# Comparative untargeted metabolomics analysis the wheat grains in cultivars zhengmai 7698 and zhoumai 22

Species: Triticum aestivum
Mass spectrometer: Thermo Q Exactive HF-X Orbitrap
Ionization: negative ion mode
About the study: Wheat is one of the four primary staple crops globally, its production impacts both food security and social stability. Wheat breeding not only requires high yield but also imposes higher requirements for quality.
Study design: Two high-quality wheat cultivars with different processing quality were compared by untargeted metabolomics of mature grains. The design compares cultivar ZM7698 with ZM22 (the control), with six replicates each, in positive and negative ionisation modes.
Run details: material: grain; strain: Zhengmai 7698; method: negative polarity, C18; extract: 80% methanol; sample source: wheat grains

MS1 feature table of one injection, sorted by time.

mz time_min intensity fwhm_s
351.1200 5.21 7.0e6 8
409.0763 5.21 3.6e6 8
472.1035 5.21 3.0e6 5
275.1515 5.21 2.1e6 5
557.2092 5.21 1.9e6 11
125.0234 5.21 1.9e6 34
457.1719 5.21 1.7e6 5
431.1201 5.21 1.3e6 9
459.1881 5.21 1.2e6 5
730.2090 5.21 1.1e6 4
217.1079 5.21 6.1e6 13
409.1358 5.21 4.0e6 5
116.9274 5.21 3.6e6 104
518.1550 5.21 2.5e6 7
392.1500 5.21 1.3e6 5
183.0296 5.21 1.2e6 15
711.2619 5.21 1.2e6 5
949.2844 5.21 1.1e6 5
373.1148 5.21 1.1e6 19
249.0617 5.21 1.0e6 8
333.0407 5.22 4.6e6 7
305.1614 5.22 4.5e6 8
367.1037 5.22 3.9e6 5
335.1726 5.22 3.5e6 5
293.0524 5.22 3.5e6 7
130.0652 5.22 2.9e6 6
665.1584 5.22 2.9e6 4
491.1247 5.22 2.3e6 4
196.0247 5.22 2.1e6 4
381.0807 5.22 2.0e6 7
507.0737 5.22 1.9e6 9
120.9896 5.22 1.7e6 53
297.0981 5.22 1.7e6 8
503.1616 5.22 1.6e6 48
597.2202 5.22 1.6e6 7
255.0872 5.22 1.4e6 5
327.1083 5.22 1.3e6 8
643.1770 5.22 1.2e6 3
139.0025 5.22 1.1e6 4
152.0345 5.22 1.0e6 6
226.0355 5.22 1.0e6 4
171.0114 5.23 7.1e6 5
655.2274 5.23 6.3e6 4
534.1470 5.23 6.1e6 5
407.1726 5.23 5.7e6 4
503.1411 5.23 4.3e6 6
451.1373 5.23 4.1e6 4
469.0966 5.23 3.8e6 5
485.0919 5.23 3.1e6 5
199.0609 5.23 2.7e6 5
249.0881 5.23 2.4e6 5
565.1286 5.23 2.2e6 5
204.0795 5.23 1.9e6 4
159.0919 5.23 1.7e6 4
465.1439 5.23 1.6e6 13
723.2124 5.23 1.5e6 4
227.1035 5.23 1.5e6 7
513.1821 5.23 1.4e6 5
626.1735 5.23 1.4e6 5
549.2557 5.23 1.3e6 4
487.1137 5.23 1.3e6 4
881.3001 5.23 1.3e6 2
357.1199 5.23 1.3e6 8
525.1233 5.23 1.2e6 6
453.1618 5.23 1.1e6 9
186.0555 5.23 1.1e6 5
579.1362 5.24 8.2e6 6
485.1879 5.24 8.2e6 6
261.0414 5.24 6.2e6 6
447.1875 5.24 4.8e6 6
549.2069 5.24 4.5e6 4
445.1355 5.24 4.2e6 6
695.2683 5.24 2.2e6 4
263.0387 5.24 2.0e6 6
407.0453 5.24 1.9e6 9
287.0353 5.24 1.8e6 7
551.1779 5.24 1.5e6 12
235.0039 5.24 1.4e6 21
527.1545 5.24 1.3e6 5
349.1880 5.24 1.1e6 6
157.0763 5.24 1.0e6 5
175.0605 5.25 4.7e6 6
423.1514 5.25 4.3e6 12
519.1735 5.25 2.5e6 5
243.0510 5.25 2.3e6 5
251.0926 5.25 1.7e6 6
265.0361 5.25 1.5e6 5
249.0193 5.25 1.4e6 26
168.9912 5.25 1.4e6 32
224.0539 5.25 1.3e6 5
381.0951 5.25 1.3e6 5
335.1262 5.25 1.1e6 5
181.0501 5.26 4.5e6 8
116.0706 5.26 3.3e6 5
144.0657 5.26 2.5e6 5
219.1236 5.26 2.5e6 8
559.1675 5.26 2.3e6 6
547.1674 5.26 1.9e6 9
158.9865 5.26 1.8e6 39
451.2565 5.26 1.7e6 6
